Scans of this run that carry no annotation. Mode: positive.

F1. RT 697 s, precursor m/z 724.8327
706.4867:100 706.1523:100 724.8272:98 706.8215:52 707.1539:23 409.2696:8 707.4933:7 438.2874:6 467.3125:6 496.3327:6 447.2946:4 679.4669:4 389.2546:4 554.3736:4 621.4243:4 380.2442:4 467.8104:4 351.2281:3 525.3526:3 612.4216:3 117.0920:3 554.8779:3

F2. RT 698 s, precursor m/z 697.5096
409.2689:100 467.3083:83 438.2900:80 447.2937:65 496.3338:62 380.2491:61 117.0920:53 389.2528:53 525.3525:52 438.7922:43 467.8132:39 496.8351:39 409.7704:39 505.3385:37 175.1341:34 313.2014:33 186.1250:31 351.2251:31 554.3737:30 371.2443:27 583.3942:27 679.4595:25

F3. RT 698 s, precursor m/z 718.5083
715.8221:100 715.4844:72 716.1541:72 716.4871:36 438.2876:29 467.3116:25 409.2695:24 496.3306:23 525.3542:21 447.2936:18 467.8098:17 716.8235:17 554.3746:16 679.4608:15 117.0924:13 505.3376:12 525.8499:12 380.2477:12 621.4279:12 583.3974:11 437.2830:10 563.3839:10

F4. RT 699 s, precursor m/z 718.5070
715.4872:100 716.1541:95 715.8199:91 438.2904:43 716.4852:41 409.2687:35 467.3075:30 380.2478:29 505.3372:26 496.3315:25 408.2617:24 447.2917:21 496.8319:21 438.7912:21 389.2534:20 175.1349:20 525.3564:20 467.8156:19 409.7691:18 371.2412:18 554.3647:17 716.8242:17

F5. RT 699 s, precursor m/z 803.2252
803.2250:100 706.4890:9 706.8112:8 706.1483:7 707.1561:5 467.8170:4 467.3087:4 525.3571:4 725.8391:4 226.9576:3 725.5013:3 438.2959:3 525.8520:3 641.4390:3 157.1039:3 218.9187:2 679.4669:2 738.5452:2

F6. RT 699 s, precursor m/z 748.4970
725.5000:100 725.8347:84 726.1688:67 726.5048:41 706.4838:30 706.1512:27 725.1571:11 706.8271:11 726.8338:8 744.8446:7 724.8287:6 158.9648:5 745.1819:5 727.1908:5 707.1512:4 707.4944:3 387.2332:3 474.3027:3 337.1049:3 745.2569:3 726.4271:3 730.0728:2

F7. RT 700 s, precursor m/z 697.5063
409.2698:100 467.3097:99 496.3334:96 438.2896:86 447.2940:79 525.3531:71 380.2477:63 389.2581:52 467.8112:51 351.2272:48 554.3735:47 505.3375:44 496.8343:43 117.0921:42 438.7931:40 409.7724:36 157.1034:35 175.1360:34 525.8552:34 186.1245:29 429.2863:29 313.2019:27

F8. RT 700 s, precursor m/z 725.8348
725.8343:100 706.1536:9 706.4852:8 706.8196:5 707.1569:3 438.2896:2 467.3111:1 447.2949:1 496.3311:1 679.4681:1 380.2476:1 525.3531:1 409.2719:1 621.4225:1 389.2552:1 563.3761:1 505.3397:1 496.8319:1 467.8119:1 583.3956:1 117.0913:1 525.8530:1

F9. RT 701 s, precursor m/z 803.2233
803.2251:100 706.4877:12 706.1544:7 706.8187:6 725.8378:5 467.3142:4 679.4590:3 525.3644:3 496.3365:3 137.0572:3 467.8144:3 726.8365:2 409.2648:2 496.8295:2 707.4808:2 612.4197:2 738.5129:2 583.3860:2 778.0549:2

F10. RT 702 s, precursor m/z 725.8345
725.8349:100 706.1529:5 706.4886:5 706.8229:3 467.3124:1 438.2894:1 707.1552:1 409.2679:1 447.2968:1 525.3533:1 389.2533:1 496.3328:1 117.0921:1 621.4216:1 380.2489:1 438.7945:1 496.8365:1 679.4673:1 505.3365:1 467.8122:1 554.3760:1 409.7694:1

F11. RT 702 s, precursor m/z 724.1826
706.1541:100 706.4881:85 438.2891:57 409.2690:51 706.8245:45 467.3112:44 447.2929:42 525.3536:41 679.4681:40 496.3351:39 389.2527:38 438.7948:35 621.4206:31 505.3391:30 467.8141:29 380.2470:29 496.8342:27 525.8593:23 583.3950:23 409.7704:22 380.7499:20 175.1331:19

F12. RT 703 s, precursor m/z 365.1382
365.1379:100 90.9784:12 243.0994:9 105.0353:6 162.0142:5 209.0801:4 237.1082:4 309.1685:4 163.0789:4 309.1287:3 158.9638:3 363.1470:3 162.9962:3 306.1441:3 349.2035:3 307.1552:3

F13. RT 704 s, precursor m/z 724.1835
496.3336:100 706.4869:97 438.2915:96 467.3116:89 409.2699:88 389.2542:83 679.4680:79 706.1534:79 447.2986:74 380.2464:68 525.3521:67 505.3358:60 438.7903:57 706.8255:57 554.3748:54 525.8564:51 621.4213:49 496.8340:49 467.8144:46 175.1340:45 409.7699:43 186.1260:40

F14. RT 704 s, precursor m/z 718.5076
467.3119:100 438.2896:96 409.2688:94 380.2482:66 525.3553:65 447.2958:60 496.3312:51 389.2527:50 409.7713:45 715.8141:43 496.8342:42 505.3400:42 554.3721:41 438.7900:41 117.0920:41 467.8112:39 351.2273:38 715.4813:34 554.8754:31 621.4210:31 371.2426:30 583.3932:30

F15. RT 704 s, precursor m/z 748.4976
725.8364:100 725.5010:74 726.1691:66 726.5037:31 726.8394:9 744.8510:8 727.1697:5 745.1915:4 706.1538:2 745.5092:2

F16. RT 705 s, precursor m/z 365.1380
365.1368:100 158.9656:16 243.1005:10 90.9779:9 162.9984:5 226.9528:5 305.1702:4 237.1100:4 191.0678:3 165.0509:3 244.1041:2 235.1331:2

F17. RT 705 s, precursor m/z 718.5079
467.3108:100 438.2912:99 409.2673:83 496.3315:73 389.2530:55 447.2961:53 380.2484:52 525.3534:47 496.8352:45 554.3735:44 467.8140:44 438.7908:43 409.7706:43 117.0922:41 175.1345:38 351.2261:34 505.3342:33 380.7511:32 186.1238:32 583.3964:31 554.8773:31 715.4807:31

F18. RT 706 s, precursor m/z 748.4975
725.8344:100 725.4998:81 726.1685:65 726.5038:31 726.8412:15 745.1782:8 744.8428:6 745.5110:3 727.1709:3 706.4856:3 745.8495:3 706.8176:2

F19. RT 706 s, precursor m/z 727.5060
725.8342:100 725.5000:81

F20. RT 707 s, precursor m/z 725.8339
725.8339:100 438.2908:1 467.3112:1 496.3333:1 409.2668:1 447.2943:1 706.4862:1 706.1528:1 380.2468:1 525.3528:1 679.4650:1 389.2519:1 621.4202:1 496.8339:1 438.7896:1 505.3384:1 467.8126:1 117.0912:1 554.3746:1

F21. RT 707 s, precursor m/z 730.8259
727.1725:100 706.4891:67 727.5086:64 706.1523:61 730.8229:40 706.8207:37 726.8436:26 707.1510:22 727.8422:19 726.5040:15 707.4893:12 725.8351:11 728.1832:7 226.9583:5 726.1709:5 117.0906:4 719.8391:4 447.3015:3 681.1307:3 438.2859:3 533.3462:3 474.7940:3

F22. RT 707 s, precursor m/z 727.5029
725.8339:100 725.4990:78

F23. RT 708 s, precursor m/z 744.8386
725.8330:100 725.4984:91 726.1678:59 744.8430:30 726.5013:25 726.8371:8 727.1636:3 725.9213:2

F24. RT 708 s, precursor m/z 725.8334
725.8339:100 467.3106:1 438.2899:1 496.3308:1 409.2686:1 525.3519:1 679.4666:1 447.2954:1 389.2529:1 380.2467:1 438.7921:1 409.7699:1 117.0919:1 505.3357:1 563.3794:1 621.4207:1

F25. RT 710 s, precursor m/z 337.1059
337.1051:100 335.1839:12 335.1503:7 277.1081:6 100.0784:5 209.0789:5 135.1181:5 277.1407:5 279.1590:4 237.1147:4 296.3334:4

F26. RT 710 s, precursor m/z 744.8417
725.8333:100 725.4989:94 726.1679:61 744.8451:47 726.5015:25 726.8386:10 727.1680:2

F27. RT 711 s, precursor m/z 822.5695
822.5709:100 725.5012:12 726.1677:11 725.8340:11 583.3929:4 803.2196:4 726.4998:3 803.5583:3 525.3511:3 554.3685:2 679.4597:2 409.2648:2 216.9228:2 438.7865:2 365.1413:2 726.8266:2 158.9656:2 447.2923:2 802.9016:2 737.4980:2 380.7453:2 795.5536:2

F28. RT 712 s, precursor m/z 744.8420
725.8340:100 725.4993:96 726.1686:69 744.8459:56 726.5026:29 726.8358:10 727.1686:3

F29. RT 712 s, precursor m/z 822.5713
822.5695:100 725.8317:13 725.5007:10 726.1723:10 496.3330:3 226.9516:2 496.8288:2 438.2898:2 670.9529:2 467.3103:2 525.8597:2 735.1797:2 726.5059:2 612.4128:2 99.0805:2 80.9487:2 380.2437:2 583.8950:2 802.9073:1 466.2956:1

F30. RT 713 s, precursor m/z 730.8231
727.1696:100 727.5082:47 726.8358:35 730.8267:23 706.4908:16 726.4988:13 727.8425:12 706.1490:9 726.1710:9 706.8209:8 728.1718:6 725.8341:5 216.9227:4 117.0913:4 115.0754:4 226.9537:3 725.4980:3 707.1647:3 679.4518:3 158.9634:2 175.1345:2 727.3839:2

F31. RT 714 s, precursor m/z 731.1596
727.5048:100 731.1591:66 706.4848:58 727.1758:35 727.8392:32 706.1547:31 726.1696:18 719.8274:16 726.5096:15 226.9515:12 728.1866:10 371.2483:10 726.8268:10 725.8300:9 505.3382:9 706.8298:9 447.2973:8 729.3311:8 117.0952:8 701.1602:7 389.2525:7 728.4974:7

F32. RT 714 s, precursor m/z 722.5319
438.2883:100 496.3310:99 467.3101:95 409.2684:90 447.2944:85 679.4645:70 525.3519:68 380.2476:65 438.7914:59 467.8118:59 389.2541:58 409.7708:54 621.4195:53 496.8320:49 505.3376:46 554.3729:46 117.0923:45 583.3961:36 525.8538:35 554.8734:31 351.2286:30 380.7492:30

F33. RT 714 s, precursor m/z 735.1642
735.1649:100 226.9520:14 583.3912:12 732.1573:10 408.2654:10 438.2865:9 438.7889:9 380.2488:7 409.2824:7 719.4869:7 175.1322:7 731.8259:7 351.2275:6 563.3740:6 524.3435:6 467.3122:6 495.8197:6 554.3766:6 117.0919:5 505.3190:5 496.8255:5 331.2029:5

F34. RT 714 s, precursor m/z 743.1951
725.4977:100 725.8320:96 726.1679:45 726.5007:15 726.8408:6 409.2613:5 525.3525:4 505.3374:3 496.3342:3 739.5048:3 467.3087:3 679.4722:2 379.2454:2 447.2872:2 554.3765:2 313.1988:2 216.9201:2 389.2501:2 438.2820:2 740.8512:2 466.3030:2

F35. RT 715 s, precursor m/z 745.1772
745.1793:100 725.8333:81 725.4979:69 726.1665:49 726.5029:20 726.8344:10 727.1764:2

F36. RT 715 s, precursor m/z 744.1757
725.8329:100 725.4986:85 726.1666:52 744.1736:44 726.5016:16 726.8389:6 409.2653:4 496.3306:3 438.2904:3 467.3105:3 554.3634:3 525.3560:3 447.2939:2 226.9537:2 727.1673:2 467.8188:2 438.7921:2

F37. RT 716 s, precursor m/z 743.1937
725.4993:100 725.8293:84 726.1683:42 726.5010:18 737.5005:7 496.3269:5 726.8383:4 389.2523:4 525.3511:4 117.0934:4 409.2695:4 467.3083:4 447.2944:4 438.2938:4 679.4561:4 505.3353:3 554.3773:3 621.4192:3 727.1626:3 740.8345:2 371.2387:2 467.8066:2

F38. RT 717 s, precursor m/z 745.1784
745.1799:100 725.8308:46 725.4963:42 726.1656:30 726.5004:15 726.8350:5 438.2901:2 467.3129:2 679.4649:1 409.2641:1 467.8060:1

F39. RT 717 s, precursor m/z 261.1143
161.1008:100 147.0817:80 146.0718:76 172.0853:69 132.9897:69 189.0934:64

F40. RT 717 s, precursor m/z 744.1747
725.8319:100 725.4978:83 744.1721:46 726.1679:45 726.4992:21 726.8339:6 467.3101:5 447.2924:4 438.2886:3 737.5013:3 409.2699:3 380.2486:3 496.3314:3 389.2512:3 679.4642:3 727.1676:2 117.0914:2 583.4002:2 496.8295:2 351.2261:2 554.3752:2

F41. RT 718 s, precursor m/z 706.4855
706.4824:100 365.1367:63 366.1384:9 216.9235:6 447.2931:5 641.9507:5 226.9512:4 197.1171:4 429.2820:3 679.4721:3 389.2442:3 158.9625:3 331.2111:3 467.8051:3

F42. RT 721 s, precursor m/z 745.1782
745.1781:100 725.8311:10 725.4976:9 726.1666:6 726.4996:2 467.3087:1 726.8338:1 438.2890:1 409.2677:1 525.3521:1 496.3291:1 679.4577:1 505.3409:1 380.2457:1 621.4185:1 389.2507:1 447.2942:1

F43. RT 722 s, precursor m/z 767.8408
744.8434:100 745.1774:96 745.5112:82 745.8468:33 725.8275:14 746.1749:11 725.4934:10 764.1869:9 216.9236:8 746.5132:6 726.1656:6 226.9523:5 158.9668:4 744.4653:4 764.5146:4 744.1716:4 745.0239:3 140.0674:3 745.3943:2 218.9194:2

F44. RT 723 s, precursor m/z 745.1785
745.1790:100 725.8325:5 725.4973:4 726.1658:3 726.5022:1 467.3060:1 496.3310:1 409.2658:1 438.2902:1 447.2921:1 726.8337:1 525.3515:1 389.2536:1 380.2476:1 505.3351:1

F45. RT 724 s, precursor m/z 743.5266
725.8294:100 725.4968:93 726.1680:51 438.2853:35 496.3299:33 409.2655:33 467.3107:32 737.4991:26 525.3480:23 467.8098:22 679.4535:20 726.4994:19 389.2515:19 554.3724:19 496.8274:18 438.7921:18 380.2458:18 583.3932:17 447.2910:17 554.8708:15 505.3343:15 117.0926:13

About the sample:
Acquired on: maXis
Study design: Test of swab sampling for the International Space Station project. Swabs were loaded at different dose levels and compared with transfer controls, plate blanks and pooled QC samples.
Sample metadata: material: swab
Study: International Space Station Swab Testing - Maxis
Tags: International Space Station, ISS, Swabs, Test
Accession: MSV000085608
